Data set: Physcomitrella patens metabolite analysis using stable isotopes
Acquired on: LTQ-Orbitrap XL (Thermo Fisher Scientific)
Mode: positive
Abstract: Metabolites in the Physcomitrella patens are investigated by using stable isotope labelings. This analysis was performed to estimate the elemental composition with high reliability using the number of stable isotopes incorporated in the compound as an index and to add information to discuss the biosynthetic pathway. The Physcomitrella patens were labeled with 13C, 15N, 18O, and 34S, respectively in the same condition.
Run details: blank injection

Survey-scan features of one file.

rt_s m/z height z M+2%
120 188.638 2.2e4 - -
120 417.302 2.2e4 - -
120 188.623 1.9e4 - -
120 188.626 1.8e4 - -
120 536.239 1.8e4 - -
120 443.262 1.8e4 - -
120 490.290 1.7e4 - -
120 301.895 1.7e4 - -
120 220.009 1.7e4 - -
120 578.653 1.6e4 - -
120 531.318 1.6e4 - -
120 188.617 1.5e4 - -
122 326.116 6.4e4 - -
122 617.192 5.2e4 1 -
122 560.241 4.9e4 - -
122 532.369 3.9e4 - -
122 860.462 3.8e4 - -
122 195.128 3.5e4 - -
122 822.511 3.2e4 1 -
122 1171.748 2.9e4 1 -
122 197.933 2.5e4 - -
122 258.990 2.3e4 - -
122 733.115 2.2e4 - -
122 832.631 2.2e4 - -
122 556.277 1.9e4 - -
122 188.647 1.8e4 - -
122 188.644 1.7e4 - -
122 510.291 1.6e4 - -
122 781.646 1.6e4 - -
122 835.556 1.4e4 - -
122 509.260 1.4e4 - -
122 709.531 1.3e4 - -
122 479.338 1.2e4 - -
125 378.785 5.9e4 2 -
125 533.260 4.1e4 - -
125 872.536 3.9e4 1 -
125 814.595 3.6e4 1 -
125 485.274 3.5e4 - -
125 433.321 3.2e4 - -
125 576.165 2.4e4 - -
125 335.122 2.3e4 - -
125 234.147 2.3e4 - -
125 588.189 2.2e4 - -
125 534.243 2.0e4 - -
125 587.229 1.8e4 - -
125 188.633 1.8e4 - -
125 503.285 1.8e4 - -
125 801.562 1.7e4 - -
125 334.139 1.6e4 - -
125 430.229 1.6e4 - -
125 449.260 1.4e4 - -
125 1133.811 1.3e4 - -
125 254.660 1.3e4 - -
125 605.222 1.2e4 - -
125 571.185 1.1e4 - -
125 448.331 9.8e3 - -
127 493.352 5.3e4 - -
127 493.379 4.8e4 - -
127 841.705 3.9e4 1 -
127 242.040 3.1e4 - -
127 787.582 3.0e4 1 -
127 1152.003 2.8e4 1 -
127 548.333 2.8e4 - -
127 564.212 2.6e4 - -
127 850.507 1.8e4 - -
127 750.639 1.8e4 - -
127 488.310 1.7e4 - -
127 791.577 1.6e4 - -
127 476.237 1.3e4 - -
127 1137.989 1.2e4 - -
127 578.721 1.2e4 - -
129 867.704 5.0e4 1 -
129 589.195 4.3e4 - -
129 487.273 4.2e4 - -
129 562.348 3.2e4 - -
129 507.280 2.0e4 - -
129 777.642 1.9e4 - -
129 1060.937 1.8e4 1 -
129 326.618 1.7e4 - -
129 1134.950 1.6e4 1 -
129 704.160 1.6e4 - -
129 1090.893 1.6e4 - -
129 566.208 1.6e4 - -
129 768.650 1.5e4 - -
129 832.605 1.4e4 1 -
129 1089.890 1.4e4 - -
129 271.093 1.3e4 - -
129 607.255 1.2e4 - -
129 884.559 1.1e4 - -
129 827.689 1.1e4 - -
129 538.213 9.5e3 - -
132 517.283 4.6e4 - -
132 579.240 3.0e4 - -
132 863.538 2.4e4 1 -
132 531.300 2.3e4 - -
132 435.312 1.9e4 - -
132 850.652 1.6e4 1 -
132 578.694 1.4e4 - -
132 853.688 1.2e4 - -
132 508.335 1.0e4 - -
132 656.240 8.8e3 - -
132 155.006 8.2e3 - -
134 803.649 1.8e4 - -
134 494.357 1.6e4 - -
134 186.955 1.2e4 - -
134 173.028 1.2e4 - -
134 559.233 1.2e4 - -
134 565.376 8.5e3 - -
134 281.253 7.5e3 - -
136 582.220 4.5e4 1 -
136 776.639 3.9e4 - -
136 551.245 2.1e4 - -
136 119.108 1.8e4 - -
136 392.296 1.8e4 - -
136 465.312 9.1e3 - -
136 563.352 7.4e3 - -
138 116.526 4.0e4 - -
138 591.303 2.5e4 - -
138 176.035 1.4e4 - -
138 493.307 1.4e4 - -
138 271.978 1.0e4 - -
138 580.360 8.7e3 - -
138 521.277 7.5e3 - -
140 230.951 5.3e4 - -
140 506.339 5.3e4 1 -
140 488.328 4.2e4 - -
140 217.962 3.8e4 - -
140 259.056 3.3e4 - -
140 186.997 2.9e4 - -
140 200.996 1.6e4 - -
140 228.991 1.5e4 - -
140 201.988 1.2e4 - -
140 348.078 1.2e4 - -
140 471.233 1.0e4 - -
140 188.605 7.5e3 - -
143 548.306 3.8e4 1 -
143 248.962 3.1e4 - -
143 276.976 3.0e4 - -
143 191.958 2.6e4 - -
143 233.985 2.5e4 - -
143 206.027 2.1e4 - -
143 320.037 1.7e4 - -
143 630.204 1.4e4 - -
143 197.928 1.4e4 - -
143 679.167 1.4e4 - -
143 478.325 1.3e4 - -
143 274.013 1.1e4 - -
143 451.332 1.0e4 - -
143 190.955 1.0e4 - -
145 302.027 4.4e4 - -
145 230.990 3.1e4 - -
145 371.324 2.0e4 - -
145 322.957 1.7e4 - -
145 590.073 1.1e4 - -
145 350.997 6.6e3 - -
147 149.959 5.0e4 - -
147 253.916 3.8e4 - -
147 519.150 2.1e4 1 -
147 110.524 2.0e4 - -
147 172.960 1.7e4 - -
147 265.978 1.6e4 - -
147 112.020 1.2e4 - -
147 365.892 1.0e4 - -
147 557.183 1.0e4 - -
147 320.942 9.8e3 - -
147 113.990 9.3e3 - -
147 332.893 9.3e3 - -
147 611.181 8.6e3 - -
147 509.257 8.0e3 - -
147 389.120 7.7e3 - -
149 128.953 6.3e4 - -
149 307.005 5.3e4 - -
149 264.009 4.4e4 - -
149 200.976 4.1e4 - -
149 234.982 1.8e4 - -
149 224.190 1.6e4 - -
149 222.042 1.6e4 - -
149 584.216 1.2e4 - -
149 218.028 1.2e4 - -
149 605.238 1.1e4 - -
149 325.016 1.1e4 - -
149 492.359 8.2e3 - -
149 262.055 7.1e3 - -
149 319.906 7.1e3 - -
151 321.901 5.6e4 - -
151 170.473 2.8e4 - -
151 347.882 2.7e4 - -
151 186.957 2.7e4 - -
151 186.964 2.5e4 - -
151 449.823 2.3e4 - -
151 202.976 1.9e4 - -
151 232.027 1.3e4 - -
151 237.024 1.2e4 - -
151 278.051 1.2e4 - -
151 297.089 1.1e4 - -
151 242.432 1.1e4 - -
151 578.674 1.0e4 - -
151 268.066 9.4e3 - -
151 310.034 9.0e3 - -
151 202.016 8.5e3 - -
151 189.966 7.6e3 - -
151 141.094 7.3e3 - -
151 307.059 7.1e3 - -
153 279.915 4.4e4 - -
153 266.947 4.1e4 - -
153 294.943 2.2e4 - -
153 408.796 2.1e4 - -
153 289.049 1.9e4 - -
153 225.992 1.9e4 - -
153 312.954 1.9e4 - -
153 218.987 1.3e4 - -
153 306.898 1.2e4 - -
153 272.947 1.1e4 - -
153 568.203 1.1e4 - -
153 158.013 9.1e3 - -
153 251.190 8.8e3 - -
153 242.896 8.3e3 - -
153 157.999 7.5e3 - -
153 243.024 6.9e3 - -
153 532.193 6.4e3 - -
155 223.068 4.6e4 - -
155 233.988 2.6e4 - -
155 199.184 2.2e4 - -
155 155.996 2.1e4 - -
155 288.925 1.5e4 - -
155 214.112 1.2e4 - -
155 135.104 1.1e4 - -
155 480.167 9.5e3 - -
155 340.968 7.9e3 - -
157 406.932 1.7e4 - -
157 283.269 1.7e4 - -
157 145.933 1.7e4 - -
157 197.922 1.5e4 - -
157 258.891 1.2e4 - -
157 192.972 7.8e3 - -
157 610.197 7.6e3 - -
159 491.356 3.6e4 - -
159 217.044 3.0e4 - -
159 372.109 1.9e4 - -
159 629.207 1.7e4 - -
159 265.989 1.3e4 - -
159 578.664 1.3e4 - -
159 132.000 1.2e4 - -
159 236.013 1.0e4 - -
159 171.996 9.2e3 - -
159 283.030 9.2e3 - -
159 325.985 7.9e3 - -
159 250.961 7.2e3 - -
159 308.000 5.6e3 - -
161 302.902 2.1e4 - -
161 292.947 2.1e4 - -
161 250.214 1.9e4 - -
161 193.147 1.1e4 - -
161 141.955 8.9e3 - -
161 177.020 8.3e3 - -
161 202.955 8.0e3 - -
161 219.040 7.5e3 - -
161 190.983 6.6e3 - -
161 174.030 6.5e3 - -
161 563.238 6.4e3 - -
161 590.196 6.2e3 - -
163 163.135 6.5e4 - -
163 183.992 3.4e4 - -
163 436.352 3.0e4 - -
163 156.979 1.3e4 - -
163 463.140 1.3e4 - -
163 373.106 1.2e4 - -
163 199.995 9.4e3 - -
163 304.623 8.8e3 - -
163 183.966 6.8e3 - -
165 248.936 2.3e4 - -
165 270.062 2.0e4 - -
165 294.270 1.8e4 - -
165 394.869 1.8e4 - -
165 274.936 1.3e4 - -
165 538.160 1.2e4 - -
165 416.382 9.4e3 - -
165 503.239 8.4e3 - -
165 705.223 8.3e3 - -
165 363.797 8.0e3 - -
165 203.987 7.3e3 - -
165 420.869 7.0e3 - -
165 580.357 6.5e3 - -
165 324.075 6.2e3 - -
165 225.065 5.5e3 - -
167 628.208 4.9e4 - -
167 287.894 4.0e4 - -
167 556.184 3.9e4 - -
167 209.055 3.4e4 - -
167 275.944 2.7e4 - -
167 205.147 1.5e4 - -
167 253.084 1.3e4 - -
167 578.925 1.2e4 - -
167 283.999 1.2e4 - -
167 271.031 1.1e4 - -
167 577.243 1.0e4 - -
167 539.157 1.0e4 - -
167 151.098 9.0e3 - -
167 338.953 8.0e3 - -
167 299.918 7.3e3 - -
167 730.259 6.4e3 - -
167 578.796 5.8e3 - -
169 186.964 1.3e4 - -
169 578.724 9.5e3 - -
169 182.992 9.3e3 - -
169 160.958 8.0e3 - -
171 236.944 2.0e4 - -
171 234.094 1.1e4 - -
171 235.080 9.6e3 - -
171 172.041 8.9e3 - -
171 239.678 8.5e3 - -
171 205.645 7.3e3 - -
171 550.283 6.5e3 - -
174 200.037 2.3e4 - -
174 189.048 2.1e4 - -
174 321.968 2.1e4 - -
174 250.056 2.0e4 - -
174 246.940 1.1e4 - -
174 519.210 1.0e4 - -
174 158.011 9.4e3 - -
174 458.332 8.1e3 - -
174 305.900 6.6e3 - -
174 536.215 5.3e3 - -
174 164.138 5.1e3 - -
176 180.994 3.5e4 - -
176 235.185 2.1e4 - -
176 207.163 2.1e4 - -
176 328.922 1.9e4 - -
176 239.988 1.7e4 - -
176 271.922 1.7e4 - -
176 237.992 1.7e4 - -
176 257.999 1.7e4 - -
176 280.941 1.2e4 - -
176 279.165 1.2e4 - -
176 349.870 7.8e3 - -
176 223.016 6.8e3 - -
176 252.221 5.7e3 - -
178 450.329 4.6e4 - -
178 555.187 4.6e4 - -
178 195.091 2.8e4 - -
178 155.993 2.1e4 - -
178 214.008 1.2e4 - -
178 158.009 1.1e4 - -
178 260.094 1.0e4 - -
178 180.163 9.5e3 - -
178 231.975 8.6e3 - -
178 230.004 8.2e3 - -
178 105.018 6.8e3 - -
178 196.965 6.6e3 - -
180 162.000 1.4e4 - -
180 158.967 1.1e4 - -
180 182.991 8.8e3 - -
180 152.479 7.1e3 - -
180 171.102 6.2e3 - -
182 578.757 1.1e4 - -
182 155.108 7.5e3 - -
182 141.984 6.0e3 - -
184 460.303 6.3e4 - -
184 443.297 5.9e4 - -
184 266.942 3.9e4 - -
184 250.991 3.6e4 - -
184 417.297 3.1e4 - -
184 245.993 2.8e4 - -
184 506.327 2.0e4 - -
184 230.946 2.0e4 - -
184 200.033 1.9e4 - -
184 445.292 1.7e4 - -
184 294.264 1.5e4 - -
184 578.967 1.4e4 - -
184 745.596 1.2e4 - -
184 721.577 1.1e4 - -
184 188.633 1.0e4 - -
184 245.988 1.0e4 - -
184 283.994 1.0e4 - -
184 505.225 1.0e4 - -
184 230.984 9.6e3 - -
184 492.349 9.4e3 - -
184 667.176 8.2e3 - -
184 539.146 7.4e3 - -
184 584.204 7.3e3 - -
184 484.278 6.9e3 - -
184 237.019 6.5e3 - -
184 617.177 6.4e3 - -
186 433.312 3.8e4 - -
186 589.182 2.1e4 - -
186 457.320 1.9e4 - -
186 488.317 1.8e4 - -
186 132.008 1.3e4 - -
186 762.604 9.9e3 - -
186 276.970 8.8e3 - -
186 756.539 8.4e3 - -
186 217.957 7.2e3 - -
186 550.273 6.3e3 - -
186 548.155 6.0e3 - -
186 486.283 5.8e3 - -
186 420.860 5.0e3 - -
188 174.035 4.7e4 - -
188 452.315 4.1e4 1 -
188 628.195 3.9e4 1 -
188 122.098 2.9e4 - -
